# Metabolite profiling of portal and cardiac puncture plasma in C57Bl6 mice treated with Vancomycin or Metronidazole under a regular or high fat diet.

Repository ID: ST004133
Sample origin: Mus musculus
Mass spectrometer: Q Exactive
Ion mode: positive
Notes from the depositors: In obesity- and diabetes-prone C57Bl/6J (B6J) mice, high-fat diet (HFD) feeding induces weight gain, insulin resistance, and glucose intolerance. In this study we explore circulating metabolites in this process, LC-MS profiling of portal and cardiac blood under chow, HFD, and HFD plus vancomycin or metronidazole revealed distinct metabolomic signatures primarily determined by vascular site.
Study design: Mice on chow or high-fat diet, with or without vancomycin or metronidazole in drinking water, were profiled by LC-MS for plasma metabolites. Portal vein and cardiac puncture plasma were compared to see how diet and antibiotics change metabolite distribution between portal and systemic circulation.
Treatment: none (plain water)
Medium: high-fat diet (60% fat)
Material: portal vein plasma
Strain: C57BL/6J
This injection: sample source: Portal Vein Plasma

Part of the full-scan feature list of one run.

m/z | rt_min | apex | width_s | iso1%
389.287 | 1.76 | 8.7e5 | 3 | 25
211.132 | 1.76 | 7.8e5 | 9 | -
361.183 | 1.76 | 7.8e5 | 3 | -
364.230 | 1.76 | 7.1e5 | 5 | -
178.085 | 1.76 | 6.4e5 | 4 | -
279.111 | 1.76 | 5.2e5 | 5 | -
272.184 | 1.76 | 5.0e5 | 6 | -
157.121 | 1.76 | 3.6e5 | 4 | -
174.148 | 1.76 | 3.3e5 | 3 | -
416.224 | 1.76 | 3.1e5 | 3 | -
210.111 | 1.76 | 3.1e5 | 3 | -
594.578 | 1.76 | 3.0e5 | 3 | -
152.106 | 1.76 | 2.9e5 | 3 | -
311.219 | 1.76 | 2.5e5 | 5 | -
666.634 | 1.76 | 2.3e5 | 3 | -
288.215 | 1.76 | 2.2e5 | 5 | -
330.224 | 1.76 | 1.7e5 | 3 | -
218.137 | 1.77 | 1.9e6 | 6 | 11
332.204 | 1.77 | 1.6e6 | 3 | 16
276.215 | 1.77 | 1.3e6 | 4 | -
469.238 | 1.77 | 1.3e6 | 4 | 30
417.282 | 1.77 | 1.2e6 | 5 | 19
315.178 | 1.77 | 1.0e6 | 5 | 22
357.261 | 1.77 | 1.0e6 | 3 | 23
304.173 | 1.77 | 9.5e5 | 4 | -
273.204 | 1.77 | 8.2e5 | 4 | -
358.219 | 1.77 | 7.9e5 | 6 | 24
375.235 | 1.77 | 7.7e5 | 2 | -
392.261 | 1.77 | 7.1e5 | 3 | -
357.224 | 1.77 | 6.6e5 | 4 | -
297.203 | 1.77 | 5.6e5 | 5 | -
347.204 | 1.77 | 3.9e5 | 4 | -
631.235 | 1.77 | 3.0e5 | 4 | -
309.204 | 1.77 | 2.8e5 | 5 | -
390.245 | 1.77 | 2.7e5 | 6 | -
348.162 | 1.77 | 2.0e5 | 3 | -
334.256 | 1.77 | 1.6e5 | 4 | -
375.271 | 1.77 | 1.0e6 | 3 | -
318.189 | 1.77 | 8.2e5 | 4 | -
274.199 | 1.77 | 6.1e5 | 8 | -
203.127 | 1.77 | 4.7e5 | 4 | -
195.137 | 1.77 | 3.6e5 | 5 | -
333.188 | 1.77 | 3.2e5 | 3 | -
255.194 | 1.77 | 2.8e5 | 5 | -
216.158 | 1.77 | 2.7e5 | 3 | -
307.188 | 1.77 | 2.6e5 | 5 | -
319.282 | 1.77 | 2.6e5 | 2 | -
101.059 | 1.77 | 2.3e5 | 6 | -
405.163 | 1.77 | 1.9e5 | 4 | -
207.100 | 1.77 | 1.6e5 | 1 | -
291.157 | 1.77 | 1.6e5 | 2 | -
415.229 | 1.78 | 2.3e6 | 5 | -
390.209 | 1.78 | 1.3e6 | 3 | 27
350.214 | 1.78 | 1.0e6 | 3 | -
641.255 | 1.78 | 8.6e5 | 5 | 34
327.214 | 1.78 | 6.7e5 | 5 | -
210.148 | 1.78 | 4.5e5 | 3 | -
306.225 | 1.78 | 4.4e5 | 4 | -
448.259 | 1.78 | 3.3e5 | 3 | -
290.157 | 1.78 | 2.8e5 | 5 | -
115.075 | 1.78 | 2.7e5 | 2 | -
402.208 | 1.78 | 2.5e5 | 2 | -
347.167 | 1.78 | 2.4e5 | 3 | -
263.162 | 1.78 | 2.3e5 | 3 | -
241.178 | 1.78 | 2.7e6 | 5 | 19
228.158 | 1.78 | 8.6e5 | 4 | -
325.198 | 1.78 | 4.9e5 | 4 | -
185.127 | 1.78 | 4.4e5 | 3 | -
279.157 | 1.78 | 4.4e5 | 6 | -
364.193 | 1.78 | 4.0e5 | 2 | -
409.180 | 1.78 | 3.9e5 | 4 | -
83.084 | 1.78 | 3.1e5 | 1 | -
298.199 | 1.78 | 2.4e5 | 4 | -
223.095 | 1.78 | 1.9e5 | 1 | -
239.163 | 1.79 | 2.3e6 | 3 | 15
155.106 | 1.79 | 1.1e6 | 10 | -
329.193 | 1.79 | 9.5e5 | 5 | -
455.222 | 1.79 | 9.1e5 | 3 | -
419.225 | 1.79 | 8.0e5 | 3 | -
221.116 | 1.79 | 7.8e5 | 4 | -
185.116 | 1.79 | 7.1e5 | 7 | -
378.246 | 1.79 | 6.7e5 | 4 | -
301.162 | 1.79 | 6.2e5 | 5 | -
311.182 | 1.79 | 6.0e5 | 4 | -
287.147 | 1.79 | 5.8e5 | 5 | -
344.204 | 1.79 | 5.1e5 | 5 | -
143.106 | 1.79 | 4.5e5 | 4 | -
295.188 | 1.79 | 4.4e5 | 5 | -
508.205 | 1.79 | 4.3e5 | 4 | -
249.147 | 1.79 | 3.8e5 | 7 | -
226.106 | 1.79 | 3.3e5 | 2 | -
293.172 | 1.79 | 2.8e5 | 4 | -
376.275 | 1.79 | 2.6e5 | 2 | -
376.230 | 1.79 | 2.5e5 | 3 | -
304.246 | 1.79 | 2.3e5 | 3 | -
255.140 | 1.79 | 2.2e5 | 2 | -
286.199 | 1.79 | 2.2e5 | 5 | -
331.126 | 1.79 | 2.2e5 | 2 | -
365.191 | 1.79 | 2.1e5 | 5 | -
159.976 | 1.79 | 2.0e5 | 1 | -
279.193 | 1.79 | 1.9e5 | 6 | -
401.214 | 1.79 | 2.2e6 | 5 | 18
313.198 | 1.79 | 1.5e6 | 7 | 18
237.111 | 1.79 | 1.4e6 | 4 | 14
406.313 | 1.79 | 1.2e6 | 3 | 22
320.241 | 1.79 | 9.0e5 | 4 | 25
313.139 | 1.79 | 4.5e5 | 2 | -
207.137 | 1.79 | 4.5e5 | 8 | -
268.153 | 1.79 | 4.5e5 | 5 | -
341.230 | 1.79 | 3.9e5 | 5 | -
508.309 | 1.79 | 3.9e5 | 3 | -
520.506 | 1.79 | 3.6e5 | 2 | -
83.085 | 1.79 | 3.5e5 | 3 | -
262.036 | 1.79 | 2.8e5 | 3 | -
395.164 | 1.79 | 2.7e5 | 2 | -
399.248 | 1.80 | 1.7e6 | 3 | 21
441.206 | 1.80 | 9.6e5 | 2 | 21
538.516 | 1.80 | 7.8e5 | 3 | 42
376.193 | 1.80 | 7.7e5 | 3 | -
375.152 | 1.80 | 7.3e5 | 4 | -
394.350 | 1.80 | 6.2e5 | 3 | -
97.101 | 1.80 | 5.8e5 | 3 | -
476.282 | 1.80 | 4.8e5 | 3 | -
173.116 | 1.80 | 4.6e5 | 5 | -
181.121 | 1.80 | 4.4e5 | 4 | -
107.085 | 1.80 | 4.3e5 | 3 | -
416.234 | 1.80 | 4.3e5 | 5 | -
377.323 | 1.80 | 4.1e5 | 3 | -
179.106 | 1.80 | 4.0e5 | 3 | -
370.105 | 1.80 | 3.9e5 | 2 | -
219.100 | 1.80 | 3.8e5 | 3 | -
300.199 | 1.80 | 3.5e5 | 4 | -
284.183 | 1.80 | 3.4e5 | 5 | -
355.146 | 1.80 | 3.0e5 | 2 | -
133.100 | 1.80 | 2.6e5 | 3 | -
389.168 | 1.80 | 2.5e5 | 3 | -
454.170 | 1.80 | 2.5e5 | 5 | -
209.080 | 1.80 | 2.5e5 | 1 | -
540.531 | 1.80 | 2.4e5 | 2 | -
373.219 | 1.80 | 2.3e5 | 3 | -
336.199 | 1.80 | 2.3e5 | 3 | -
436.251 | 1.80 | 2.6e6 | 3 | 26
387.199 | 1.80 | 1.6e6 | 5 | 24
254.137 | 1.80 | 1.5e6 | 3 | -
86.096 | 1.80 | 6.3e5 | 2 | -
322.183 | 1.80 | 3.4e5 | 2 | -
473.271 | 1.80 | 3.0e5 | 3 | -
83.060 | 1.80 | 2.7e5 | 9 | -
218.116 | 1.80 | 2.6e5 | 2 | -
121.101 | 1.80 | 2.0e5 | 4 | -
256.153 | 1.80 | 1.6e6 | 5 | 22
269.127 | 1.80 | 1.6e6 | 6 | -
222.057 | 1.80 | 9.1e5 | 4 | -
227.163 | 1.80 | 8.0e5 | 5 | -
137.095 | 1.80 | 7.3e5 | 9 | -
146.059 | 1.80 | 5.6e5 | 3 | -
285.121 | 1.80 | 4.2e5 | 9 | -
202.016 | 1.80 | 4.0e5 | 2 | -
418.218 | 1.80 | 3.5e5 | 3 | -
132.044 | 1.80 | 3.2e5 | 4 | -
357.142 | 1.80 | 3.2e5 | 2 | -
362.214 | 1.80 | 2.6e5 | 3 | -
625.260 | 1.80 | 2.5e5 | 2 | -
132.530 | 1.80 | 2.3e5 | 3 | -
422.235 | 1.81 | 1.4e6 | 4 | -
281.172 | 1.81 | 7.3e5 | 5 | -
397.198 | 1.81 | 7.2e5 | 3 | -
260.184 | 1.81 | 6.6e5 | 4 | -
221.152 | 1.81 | 6.3e5 | 4 | -
330.188 | 1.81 | 3.6e5 | 5 | -
240.121 | 1.81 | 3.2e5 | 5 | -
289.272 | 1.81 | 2.1e5 | 3 | -
381.214 | 1.81 | 2.1e5 | 4 | -
491.281 | 1.81 | 1.7e5 | 2 | -
223.131 | 1.81 | 2.5e6 | 4 | 16
135.080 | 1.81 | 2.3e6 | 4 | 11
437.190 | 1.81 | 1.5e6 | 3 | 30
278.194 | 1.81 | 1.1e6 | 3 | -
157.085 | 1.81 | 1.0e6 | 4 | -
285.092 | 1.81 | 1.0e6 | 3 | 18
270.168 | 1.81 | 9.1e5 | 6 | -
225.147 | 1.81 | 9.1e5 | 6 | -
283.150 | 1.81 | 8.9e5 | 3 | -
267.157 | 1.81 | 8.3e5 | 8 | -
453.164 | 1.81 | 6.3e5 | 3 | -
611.245 | 1.81 | 6.0e5 | 5 | 49
369.222 | 1.81 | 5.5e5 | 3 | -
427.191 | 1.81 | 4.5e5 | 4 | -
122.059 | 1.81 | 3.9e5 | 3 | -
282.168 | 1.81 | 3.5e5 | 5 | -
359.240 | 1.81 | 3.1e5 | 4 | -
108.080 | 1.81 | 2.0e5 | 2 | -
299.183 | 1.82 | 1.4e6 | 6 | 19
245.173 | 1.82 | 1.3e6 | 3 | -
309.165 | 1.82 | 7.5e5 | 2 | -
295.115 | 1.82 | 6.6e5 | 3 | -
332.240 | 1.82 | 5.5e5 | 6 | -
131.533 | 1.82 | 5.1e5 | 3 | -
193.121 | 1.82 | 4.7e5 | 9 | -
275.256 | 1.82 | 4.0e5 | 2 | -
316.173 | 1.82 | 3.6e5 | 1 | -
270.130 | 1.82 | 3.1e5 | 4 | -
191.142 | 1.82 | 2.8e5 | 3 | -
186.980 | 1.82 | 2.5e5 | 3 | -
254.210 | 1.82 | 2.1e5 | 4 | -
244.189 | 1.82 | 2.2e6 | 4 | 18
136.021 | 1.82 | 9.9e5 | 3 | -
348.244 | 1.82 | 6.0e5 | 3 | -
202.143 | 1.82 | 3.9e5 | 4 | -
232.026 | 1.82 | 3.3e5 | 1 | -
258.132 | 1.82 | 3.0e5 | 2 | -
423.238 | 1.82 | 2.9e5 | 2 | -
262.199 | 1.82 | 2.9e5 | 3 | -
209.176 | 1.82 | 2.8e5 | 3 | -
237.183 | 1.82 | 2.2e5 | 2 | -
302.194 | 1.82 | 2.1e5 | 8 | -
73.544 | 1.82 | 1.9e5 | 1 | -
175.095 | 1.83 | 3.8e5 | 3 | -
202.114 | 1.83 | 3.8e5 | 5 | -
231.147 | 1.83 | 2.9e5 | 2 | -
83.085 | 1.83 | 2.4e5 | 3 | -
448.251 | 1.83 | 2.0e5 | 3 | -
109.101 | 1.83 | 5.9e5 | 7 | -
254.145 | 1.83 | 4.5e5 | 4 | -
111.020 | 1.83 | 4.0e5 | 5 | -
78.802 | 1.83 | 2.9e5 | 2 | -
246.176 | 1.83 | 1.8e5 | 2 | -
300.178 | 1.83 | 1.8e5 | 3 | -
378.282 | 1.84 | 2.7e6 | 4 | 21
387.190 | 1.84 | 1.7e6 | 2 | 25
198.184 | 1.84 | 9.7e5 | 5 | -
208.168 | 1.84 | 7.7e5 | 3 | -
209.152 | 1.84 | 5.9e5 | 4 | -
173.132 | 1.84 | 2.9e5 | 1 | -
371.180 | 1.84 | 2.3e5 | 2 | -
391.193 | 1.84 | 2.2e5 | 2 | -
264.179 | 1.84 | 2.4e6 | 3 | 12
269.135 | 1.84 | 2.0e6 | 3 | 13
286.163 | 1.84 | 1.5e6 | 3 | -
373.183 | 1.84 | 1.1e6 | 4 | -
408.220 | 1.84 | 7.6e5 | 4 | 14
248.184 | 1.84 | 6.7e5 | 4 | -
388.181 | 1.84 | 5.8e5 | 3 | -
251.126 | 1.84 | 5.4e5 | 9 | -
293.133 | 1.84 | 4.9e5 | 2 | -
81.069 | 1.84 | 4.9e5 | 2 | -
73.264 | 1.84 | 4.1e5 | 3 | -
445.240 | 1.84 | 3.7e5 | 3 | -
302.157 | 1.84 | 2.5e5 | 2 | -
529.334 | 1.84 | 2.2e5 | 2 | -
253.142 | 1.84 | 2.3e6 | 5 | -
404.204 | 1.84 | 1.8e6 | 3 | 42
231.158 | 1.84 | 1.6e6 | 4 | -
274.165 | 1.84 | 6.9e5 | 3 | -
234.132 | 1.84 | 5.6e5 | 3 | -
331.209 | 1.84 | 5.0e5 | 4 | -
265.142 | 1.84 | 4.8e5 | 6 | -
480.277 | 1.84 | 4.3e5 | 2 | -
143.069 | 1.84 | 3.5e5 | 2 | -
243.140 | 1.84 | 2.8e5 | 2 | -
263.126 | 1.84 | 2.5e5 | 3 | -
211.168 | 1.84 | 2.5e5 | 2 | -
639.915 | 1.84 | 2.4e5 | 3 | -
193.158 | 1.84 | 2.4e5 | 3 | -
277.141 | 1.85 | 3.1e5 | 3 | -
311.123 | 1.85 | 5.5e5 | 5 | -
151.111 | 1.85 | 3.8e5 | 6 | -
429.282 | 1.85 | 2.1e5 | 2 | -
188.127 | 1.86 | 2.8e6 | 3 | 8
387.177 | 1.86 | 2.4e6 | 3 | -
478.194 | 1.86 | 2.4e6 | 3 | 30
153.090 | 1.86 | 1.9e6 | 7 | 13
283.188 | 1.86 | 1.9e6 | 7 | -
319.228 | 1.86 | 1.4e6 | 4 | -
197.116 | 1.86 | 1.1e6 | 7 | -
346.256 | 1.86 | 6.3e5 | 3 | -
323.181 | 1.86 | 5.8e5 | 5 | -
179.106 | 1.86 | 5.2e5 | 3 | -
394.204 | 1.86 | 4.6e5 | 3 | -
359.167 | 1.86 | 4.5e5 | 2 | -
317.193 | 1.86 | 4.1e5 | 3 | -
129.054 | 1.86 | 3.3e5 | 3 | -
240.085 | 1.86 | 3.2e5 | 2 | -
261.147 | 1.86 | 2.9e5 | 2 | -
373.219 | 1.86 | 2.5e5 | 1 | -
232.161 | 1.86 | 2.5e5 | 2 | -
159.976 | 1.86 | 2.4e5 | 5 | -
348.199 | 1.86 | 2.3e5 | 5 | -
147.064 | 1.86 | 2.2e5 | 3 | -
336.235 | 1.86 | 1.9e6 | 3 | 22
242.137 | 1.86 | 1.8e6 | 5 | -
341.191 | 1.86 | 1.3e6 | 3 | 17
461.217 | 1.86 | 9.4e5 | 2 | -
378.355 | 1.86 | 5.5e5 | 2 | -
211.095 | 1.86 | 5.2e5 | 5 | -
250.163 | 1.86 | 4.6e5 | 2 | -
207.100 | 1.86 | 3.7e5 | 5 | -
176.070 | 1.86 | 3.5e5 | 2 | -
272.147 | 1.86 | 2.1e5 | 7 | -
223.095 | 1.86 | 2.0e5 | 5 | -
196.125 | 1.86 | 1.8e5 | 3 | -
228.122 | 1.87 | 5.0e5 | 5 | -
192.137 | 1.87 | 4.6e5 | 3 | -
86.096 | 1.87 | 3.9e5 | 2 | -
345.151 | 1.87 | 3.4e5 | 3 | -
480.210 | 1.87 | 3.0e5 | 3 | -
627.239 | 1.87 | 2.2e5 | 3 | -
345.188 | 1.87 | 2.1e5 | 3 | -
155.069 | 1.87 | 2.5e6 | 3 | -
137.059 | 1.87 | 1.7e6 | 3 | -
209.116 | 1.87 | 9.3e5 | 7 | 21
325.115 | 1.87 | 8.8e5 | 4 | 21
243.194 | 1.87 | 5.7e5 | 4 | -
364.267 | 1.87 | 5.6e5 | 3 | -
284.192 | 1.87 | 3.8e5 | 3 | -
109.064 | 1.87 | 3.2e5 | 2 | -
299.136 | 1.87 | 2.5e5 | 3 | -
233.137 | 1.88 | 2.9e6 | 3 | 12
304.209 | 1.88 | 2.3e6 | 3 | 22
279.017 | 1.88 | 1.9e6 | 3 | -
374.140 | 1.88 | 1.5e6 | 3 | -
364.339 | 1.88 | 9.3e5 | 3 | 12
205.121 | 1.88 | 5.2e5 | 3 | -
181.085 | 1.88 | 5.1e5 | 3 | -
347.313 | 1.88 | 4.9e5 | 2 | -
127.075 | 1.88 | 4.7e5 | 3 | -
282.028 | 1.88 | 4.6e5 | 3 | -
111.043 | 1.88 | 3.9e5 | 3 | -
237.991 | 1.88 | 3.4e5 | 4 | -
354.334 | 1.88 | 2.9e5 | 3 | -
380.189 | 1.88 | 2.4e5 | 2 | -
223.975 | 1.88 | 2.3e5 | 2 | -
568.225 | 1.88 | 1.8e5 | 4 | -
239.126 | 1.88 | 1.3e6 | 7 | -
310.059 | 1.88 | 8.3e5 | 4 | -
163.074 | 1.88 | 7.2e5 | 2 | -
494.189 | 1.88 | 3.4e5 | 3 | -
657.250 | 1.88 | 3.0e5 | 2 | -
323.083 | 1.88 | 2.7e5 | 1 | -
70.010 | 1.88 | 2.5e5 | 2 | -
221.077 | 1.88 | 2.1e5 | 2 | -
321.214 | 1.88 | 1.8e5 | 3 | -
244.153 | 1.88 | 2.0e6 | 4 | 17
316.135 | 1.88 | 9.4e5 | 4 | -
183.101 | 1.88 | 8.6e5 | 9 | -
121.064 | 1.88 | 7.3e5 | 3 | -
350.324 | 1.88 | 7.2e5 | 3 | 16
190.106 | 1.88 | 6.7e5 | 3 | -
191.163 | 1.88 | 5.8e5 | 2 | -
165.090 | 1.88 | 4.8e5 | 4 | -
219.121 | 1.88 | 4.6e5 | 4 | -
333.297 | 1.88 | 4.0e5 | 2 | -
283.092 | 1.88 | 3.8e5 | 2 | -
343.149 | 1.88 | 3.8e5 | 2 | -
157.121 | 1.88 | 3.6e5 | 3 | -
283.173 | 1.88 | 2.6e5 | 1 | -
343.126 | 1.88 | 2.4e5 | 3 | -
441.245 | 1.88 | 2.4e5 | 2 | -
141.054 | 1.89 | 1.8e6 | 4 | -
248.147 | 1.89 | 1.7e6 | 4 | -
113.059 | 1.89 | 1.5e6 | 3 | -
256.116 | 1.89 | 1.2e6 | 3 | -
149.059 | 1.89 | 8.1e5 | 3 | -
214.106 | 1.89 | 4.8e5 | 4 | -
226.106 | 1.89 | 4.5e5 | 3 | -
71.085 | 1.89 | 4.3e5 | 3 | -
220.059 | 1.89 | 3.5e5 | 2 | -
501.303 | 1.89 | 3.2e5 | 3 | -
95.049 | 1.89 | 2.9e5 | 2 | -
295.012 | 1.89 | 2.9e5 | 2 | -
71.794 | 1.89 | 2.9e5 | 2 | -
473.271 | 1.89 | 2.2e5 | 4 | -
459.256 | 1.89 | 2.2e5 | 2 | -
512.200 | 1.89 | 1.6e5 | 5 | -
95.085 | 1.89 | 1.1e6 | 5 | -
440.309 | 1.89 | 2.8e5 | 2 | -
240.130 | 1.89 | 2.7e5 | 3 | -
285.131 | 1.89 | 2.2e5 | 1 | -
145.049 | 1.89 | 2.1e5 | 1 | -
401.251 | 1.89 | 2.0e5 | 2 | -
217.142 | 1.89 | 1.9e5 | 3 | -
285.167 | 1.90 | 1.8e6 | 7 | 19
267.118 | 1.90 | 1.7e6 | 2 | 5
158.153 | 1.90 | 1.2e6 | 3 | -
167.069 | 1.90 | 9.5e5 | 6 | -
361.173 | 1.90 | 9.2e5 | 3 | -
319.282 | 1.90 | 9.0e5 | 2 | -
224.090 | 1.90 | 8.3e5 | 4 | -
118.064 | 1.90 | 8.1e5 | 7 | -
261.204 | 1.90 | 6.3e5 | 2 | -
258.205 | 1.90 | 5.7e5 | 3 | -
358.146 | 1.90 | 5.5e5 | 3 | -
249.204 | 1.90 | 5.2e5 | 2 | -
448.230 | 1.90 | 2.4e5 | 2 | -
93.069 | 1.90 | 2.2e5 | 4 | -
180.068 | 1.90 | 2.1e5 | 2 | -
159.977 | 1.90 | 2.1e5 | 4 | -
345.224 | 1.90 | 2.1e5 | 2 | -
265.998 | 1.90 | 2.0e5 | 3 | -
336.308 | 1.90 | 1.7e6 | 2 | 25
